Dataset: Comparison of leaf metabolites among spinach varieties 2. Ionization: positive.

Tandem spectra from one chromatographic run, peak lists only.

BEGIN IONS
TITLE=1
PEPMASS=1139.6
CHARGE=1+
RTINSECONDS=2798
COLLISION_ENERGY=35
1010.5 5
1081.6 100
1121.6 38
END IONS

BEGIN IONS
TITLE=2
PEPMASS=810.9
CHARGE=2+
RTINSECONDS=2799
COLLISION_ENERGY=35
666.1 16
680.1 58
722.7 13
727.8 6
736.6 100
737.4 15
788.1 24
793.7 6
801.8 5
1065.5 9
1164.6 20
1165.6 9
1221.6 8
1222.5 6
END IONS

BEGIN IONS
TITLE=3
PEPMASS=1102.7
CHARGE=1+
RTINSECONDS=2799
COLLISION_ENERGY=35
339.2 7
485.3 19
486.3 18
607.5 11
632.3 7
647.4 20
648.4 35
665.3 97
666.3 100
892.4 11
893.3 7
1043.4 9
1044.5 20
1084.5 50
END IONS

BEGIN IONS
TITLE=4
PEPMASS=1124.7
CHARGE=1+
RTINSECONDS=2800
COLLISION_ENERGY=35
994.6 8
995.6 6
1038.7 4
1065.7 100
1066.6 90
1095.6 5
1105.7 22
1106.7 22
END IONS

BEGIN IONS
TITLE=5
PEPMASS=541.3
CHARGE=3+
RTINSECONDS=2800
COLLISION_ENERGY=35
491.6 13
509.9 7
525.7 5
680.3 4
736.9 100
END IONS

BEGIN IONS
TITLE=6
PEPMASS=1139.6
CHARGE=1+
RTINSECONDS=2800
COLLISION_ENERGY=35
1081.6 100
1121.6 39
END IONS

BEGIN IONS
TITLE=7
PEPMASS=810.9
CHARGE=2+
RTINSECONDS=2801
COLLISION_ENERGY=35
666.1 13
680.1 41
681.0 5
722.4 6
723.2 9
736.6 100
737.6 9
788.1 21
793.6 8
802.0 4
1065.5 7
1164.5 16
1165.5 9
1221.5 6
END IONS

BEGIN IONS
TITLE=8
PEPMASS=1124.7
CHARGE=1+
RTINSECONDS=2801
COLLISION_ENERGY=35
994.6 4
995.6 7
1065.6 44
1066.7 100
1105.7 9
1106.7 24
END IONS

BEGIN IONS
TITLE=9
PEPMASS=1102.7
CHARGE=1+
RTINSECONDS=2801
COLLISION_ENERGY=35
339.2 10
485.3 20
486.2 18
607.4 13
647.4 28
648.4 28
665.3 86
666.4 100
892.5 13
893.4 10
971.2 10
1044.5 23
1074.5 9
1084.6 48
END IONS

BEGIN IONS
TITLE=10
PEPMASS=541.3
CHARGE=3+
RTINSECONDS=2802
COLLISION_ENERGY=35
491.7 18
510.1 13
525.9 8
680.5 4
736.8 100
737.4 32
END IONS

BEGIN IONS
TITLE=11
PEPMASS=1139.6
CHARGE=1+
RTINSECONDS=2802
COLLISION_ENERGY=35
1081.6 100
1121.6 39
END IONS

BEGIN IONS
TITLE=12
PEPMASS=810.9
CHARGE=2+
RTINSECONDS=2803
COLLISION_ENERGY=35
666.1 14
680.1 47
722.6 14
736.6 100
737.4 7
787.9 10
788.6 13
793.5 7
801.7 6
1065.6 7
1164.5 18
1165.6 10
1221.5 7
1222.6 5
END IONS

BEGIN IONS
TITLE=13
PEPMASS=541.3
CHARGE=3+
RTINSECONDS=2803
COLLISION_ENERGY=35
491.5 13
509.8 9
525.8 7
736.8 100
END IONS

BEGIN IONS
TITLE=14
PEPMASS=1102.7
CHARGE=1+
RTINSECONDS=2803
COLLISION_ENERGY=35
339.2 8
485.3 20
486.3 28
608.4 13
647.3 29
648.4 26
665.3 94
666.4 100
892.4 17
893.4 9
1044.5 26
1074.7 7
1083.7 11
1084.7 53
END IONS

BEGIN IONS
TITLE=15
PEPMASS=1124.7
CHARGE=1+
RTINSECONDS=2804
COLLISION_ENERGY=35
995.6 7
1065.8 39
1066.6 100
1105.7 6
1106.7 28
END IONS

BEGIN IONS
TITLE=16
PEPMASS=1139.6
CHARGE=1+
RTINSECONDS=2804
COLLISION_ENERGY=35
1081.5 100
1121.6 41
END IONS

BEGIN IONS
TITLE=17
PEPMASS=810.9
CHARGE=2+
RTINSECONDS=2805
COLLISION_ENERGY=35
666.1 15
679.8 23
680.4 23
722.6 12
727.7 6
736.6 100
737.5 9
788.1 19
793.2 5
801.8 5
1065.5 7
1164.5 17
1165.6 9
1221.5 5
END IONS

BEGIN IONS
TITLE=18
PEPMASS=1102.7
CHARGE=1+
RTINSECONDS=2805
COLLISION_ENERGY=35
339.2 8
485.3 23
486.2 16
607.3 8
647.4 28
648.4 16
665.3 100
666.3 56
891.3 7
892.3 14
1043.5 12
1044.5 9
1083.7 20
1084.7 27
END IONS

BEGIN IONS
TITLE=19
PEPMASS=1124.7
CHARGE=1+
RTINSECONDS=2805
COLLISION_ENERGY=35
994.6 7
995.7 7
1065.7 100
1066.6 99
1105.7 23
1106.7 24
END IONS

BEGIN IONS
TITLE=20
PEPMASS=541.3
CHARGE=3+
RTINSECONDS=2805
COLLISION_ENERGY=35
491.6 16
509.8 10
525.8 8
680.3 7
736.8 100
737.5 13
END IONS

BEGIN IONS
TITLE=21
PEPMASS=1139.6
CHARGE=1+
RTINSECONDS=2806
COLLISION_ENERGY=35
1081.6 100
1121.7 38
END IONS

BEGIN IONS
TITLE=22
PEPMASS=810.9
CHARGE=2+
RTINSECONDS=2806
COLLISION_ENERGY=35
666.1 13
679.9 28
680.5 25
722.6 15
736.6 100
737.5 11
788.1 19
793.3 8
994.7 4
1065.5 9
1164.5 20
1165.5 10
1221.6 9
1222.6 5
END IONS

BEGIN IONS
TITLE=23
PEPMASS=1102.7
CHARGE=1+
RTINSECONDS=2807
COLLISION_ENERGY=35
485.3 26
486.3 22
607.2 10
647.3 19
648.4 26
665.2 98
666.2 100
892.4 13
893.5 9
971.5 12
989.4 10
1044.5 27
1083.5 9
1084.7 43
END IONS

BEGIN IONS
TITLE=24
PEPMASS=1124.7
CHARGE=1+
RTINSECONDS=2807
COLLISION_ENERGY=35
995.6 7
1065.7 28
1066.7 100
1105.9 7
1106.7 25
END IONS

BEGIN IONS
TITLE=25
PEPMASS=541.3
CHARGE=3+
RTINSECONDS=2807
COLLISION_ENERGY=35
491.6 13
510.0 8
526.1 7
680.5 5
736.9 100
END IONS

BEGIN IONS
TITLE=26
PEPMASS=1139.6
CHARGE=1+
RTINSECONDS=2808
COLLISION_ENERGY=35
1010.5 5
1081.0 7
1081.7 100
1121.6 43
END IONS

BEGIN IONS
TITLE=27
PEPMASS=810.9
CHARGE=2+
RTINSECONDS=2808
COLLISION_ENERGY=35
666.0 29
680.1 90
680.9 11
722.6 21
727.7 13
736.3 100
737.0 96
787.9 18
788.6 18
793.2 14
1065.5 14
1164.6 33
1165.6 12
1221.6 9
END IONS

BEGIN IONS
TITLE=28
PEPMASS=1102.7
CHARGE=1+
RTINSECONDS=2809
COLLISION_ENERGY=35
339.3 11
485.3 28
486.3 16
607.3 8
608.3 8
647.3 31
648.3 27
665.3 100
666.3 92
892.5 15
1043.5 14
1044.5 22
1083.6 18
1084.6 39
END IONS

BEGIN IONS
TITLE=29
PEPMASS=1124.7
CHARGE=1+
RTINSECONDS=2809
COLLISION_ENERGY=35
994.6 6
995.7 9
1038.6 4
1065.7 85
1066.7 100
1105.7 19
1106.7 26
END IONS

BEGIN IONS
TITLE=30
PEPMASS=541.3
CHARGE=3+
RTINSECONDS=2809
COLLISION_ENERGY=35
491.6 15
509.9 10
525.9 5
680.2 5
736.7 100
737.5 6
END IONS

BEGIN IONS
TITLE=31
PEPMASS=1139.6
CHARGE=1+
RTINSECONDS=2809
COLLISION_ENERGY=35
1010.6 5
1081.6 100
1121.6 40
END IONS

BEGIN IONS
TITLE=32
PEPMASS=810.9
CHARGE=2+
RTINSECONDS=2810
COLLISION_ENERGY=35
666.1 20
680.1 78
722.6 20
736.3 100
737.0 79
787.9 18
788.5 14
793.2 11
794.0 8
801.7 9
1065.5 10
1164.6 28
1165.6 14
1221.6 11
END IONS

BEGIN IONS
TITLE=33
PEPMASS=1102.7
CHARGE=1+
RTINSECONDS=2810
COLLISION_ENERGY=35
485.3 29
486.3 24
607.3 10
647.4 31
648.4 28
665.3 100
666.4 96
892.4 17
893.4 13
971.6 10
1043.5 11
1044.4 24
1083.9 17
1084.8 43
END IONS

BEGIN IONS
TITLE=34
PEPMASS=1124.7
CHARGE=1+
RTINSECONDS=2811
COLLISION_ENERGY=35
994.6 5
995.7 7
1065.6 74
1066.6 100
1105.7 16
1106.7 29
END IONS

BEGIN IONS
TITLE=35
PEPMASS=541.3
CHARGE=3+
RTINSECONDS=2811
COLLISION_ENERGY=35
491.7 13
509.9 10
525.9 6
680.2 5
736.9 100
END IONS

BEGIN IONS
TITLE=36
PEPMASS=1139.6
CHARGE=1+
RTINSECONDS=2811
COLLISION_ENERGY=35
1081.6 100
1121.7 37
END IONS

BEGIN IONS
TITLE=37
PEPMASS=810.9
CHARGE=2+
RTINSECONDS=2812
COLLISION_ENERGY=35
666.0 21
680.1 84
681.0 11
722.6 16
736.4 100
737.0 76
788.1 29
793.3 7
801.7 9
1065.5 13
1164.5 27
1165.5 14
1221.5 13
1222.6 9
END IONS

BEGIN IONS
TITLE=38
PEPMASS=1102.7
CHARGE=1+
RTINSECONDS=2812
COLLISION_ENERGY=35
339.3 9
485.3 21
486.3 24
607.4 11
647.3 25
648.3 36
665.3 100
666.3 95
892.5 12
893.4 8
971.5 10
989.4 8
1044.4 30
1084.7 56
END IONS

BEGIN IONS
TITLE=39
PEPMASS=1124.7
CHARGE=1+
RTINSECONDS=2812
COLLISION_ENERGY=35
995.6 6
1065.6 37
1066.6 100
1105.8 10
1106.7 22
END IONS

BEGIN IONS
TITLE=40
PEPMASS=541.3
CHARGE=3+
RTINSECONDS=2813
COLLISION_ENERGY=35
491.6 11
498.2 5
510.0 10
526.1 5
736.8 100
737.5 20
END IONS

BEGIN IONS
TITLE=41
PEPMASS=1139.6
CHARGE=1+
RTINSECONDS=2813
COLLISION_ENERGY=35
1010.5 4
1081.6 100
1121.6 36
END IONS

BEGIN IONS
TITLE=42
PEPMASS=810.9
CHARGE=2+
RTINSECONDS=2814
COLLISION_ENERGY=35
666.1 13
680.1 50
681.0 5
722.6 13
728.0 4
736.6 100
737.5 9
788.1 18
793.2 5
1065.5 7
1164.6 14
1165.5 11
1221.5 8
END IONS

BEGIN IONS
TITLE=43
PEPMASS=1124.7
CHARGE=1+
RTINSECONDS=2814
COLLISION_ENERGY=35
994.6 5
995.7 8
1065.7 51
1066.7 100
1096.7 5
1105.7 11
1106.7 27
END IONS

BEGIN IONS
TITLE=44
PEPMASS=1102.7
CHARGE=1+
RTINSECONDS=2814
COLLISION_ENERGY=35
485.4 25
486.3 20
607.3 12
647.3 28
648.3 24
665.3 100
666.3 93
891.6 9
892.5 12
893.3 9
1043.5 12
1044.5 22
1083.6 19
1084.6 43
END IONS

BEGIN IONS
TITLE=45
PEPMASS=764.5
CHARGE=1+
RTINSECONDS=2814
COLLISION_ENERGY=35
335.6 5
475.4 6
553.4 7
567.5 15
585.5 100
729.3 18
747.1 7
748.6 7
END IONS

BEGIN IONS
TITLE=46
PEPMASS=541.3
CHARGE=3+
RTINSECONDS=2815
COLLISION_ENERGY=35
491.6 15
498.0 4
509.8 9
525.9 4
736.8 100
737.5 18
END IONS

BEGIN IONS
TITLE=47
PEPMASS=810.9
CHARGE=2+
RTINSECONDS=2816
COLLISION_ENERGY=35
666.1 13
679.8 25
680.5 25
722.4 5
723.1 8
736.6 100
737.4 9
788.2 23
793.2 6
1065.5 7
1164.6 14
1165.6 9
1221.6 6
1222.7 6
END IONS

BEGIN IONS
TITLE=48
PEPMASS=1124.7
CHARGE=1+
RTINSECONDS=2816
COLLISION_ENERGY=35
995.7 7
1038.7 5
1065.8 25
1066.7 100
1105.8 5
1106.7 29
END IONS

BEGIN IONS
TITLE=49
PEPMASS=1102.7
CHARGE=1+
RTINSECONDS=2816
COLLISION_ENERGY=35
339.3 6
485.3 19
486.2 18
607.2 8
647.3 30
648.4 18
665.2 100
666.3 61
891.3 7
892.5 10
1043.4 8
1044.5 14
1083.5 18
1084.6 27
END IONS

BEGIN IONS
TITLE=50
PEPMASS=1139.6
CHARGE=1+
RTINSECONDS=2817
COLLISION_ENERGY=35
1081.6 100
1121.6 38
END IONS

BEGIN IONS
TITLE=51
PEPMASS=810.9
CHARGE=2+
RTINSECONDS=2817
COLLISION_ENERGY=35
666.1 12
680.0 57
680.9 5
722.6 13
736.6 100
737.5 15
788.1 20
793.2 7
1065.5 7
1066.6 5
1164.6 16
1165.5 8
1221.6 6
1222.6 5
END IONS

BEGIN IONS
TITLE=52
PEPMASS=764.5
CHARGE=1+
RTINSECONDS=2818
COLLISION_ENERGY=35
313.1 5
335.5 6
489.5 5
493.5 5
567.4 29
585.3 100
729.4 19
745.7 4
END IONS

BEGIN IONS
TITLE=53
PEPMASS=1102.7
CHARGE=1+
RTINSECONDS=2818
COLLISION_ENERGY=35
485.3 27
486.3 27
607.4 12
608.4 9
647.4 34
648.3 34
665.3 100
666.4 100
892.4 10
893.3 9
971.5 8
1044.5 26
1083.5 12
1084.7 55
END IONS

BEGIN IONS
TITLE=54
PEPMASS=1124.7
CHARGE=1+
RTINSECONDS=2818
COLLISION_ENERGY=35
994.7 5
995.6 6
1038.7 4
1065.7 89
1066.6 100
1096.8 4
1105.7 19
1106.7 27
END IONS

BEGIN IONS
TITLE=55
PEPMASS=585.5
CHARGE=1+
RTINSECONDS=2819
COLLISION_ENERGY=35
335.3 7
337.4 7
355.4 6
381.5 6
461.4 8
475.5 22
487.4 7
489.4 7
493.4 51
511.5 19
515.4 9
529.4 11
549.6 7
567.4 100
END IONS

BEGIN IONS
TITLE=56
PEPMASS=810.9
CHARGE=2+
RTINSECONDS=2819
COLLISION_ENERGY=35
666.1 8
679.9 29
680.5 22
722.7 12
736.5 100
737.5 7
787.8 9
788.5 14
793.1 4
1065.4 6
1164.5 14
1165.5 10
1221.6 5
END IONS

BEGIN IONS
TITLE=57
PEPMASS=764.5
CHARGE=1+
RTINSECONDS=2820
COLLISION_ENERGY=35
307.4 6
335.3 8
493.4 5
567.6 7
585.4 100
729.3 18
END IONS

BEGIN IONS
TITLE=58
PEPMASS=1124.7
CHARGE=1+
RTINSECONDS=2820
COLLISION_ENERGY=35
994.6 5
995.7 7
1065.6 63
1066.6 100
1105.7 14
1106.7 24
END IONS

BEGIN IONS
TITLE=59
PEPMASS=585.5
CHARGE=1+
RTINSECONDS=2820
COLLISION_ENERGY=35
335.4 6
395.3 7
405.4 6
461.3 9
475.6 23
487.3 9
489.4 6
493.5 38
501.4 6
511.4 24
515.5 6
529.4 7
549.4 6
567.5 100
END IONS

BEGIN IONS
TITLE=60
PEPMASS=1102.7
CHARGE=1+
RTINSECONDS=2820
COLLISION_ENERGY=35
339.3 10
485.3 26
486.3 17
607.3 9
647.4 30
648.3 32
665.3 100
666.4 84
892.4 17
893.5 9
1043.5 11
1044.5 19
1083.6 16
1084.7 43
END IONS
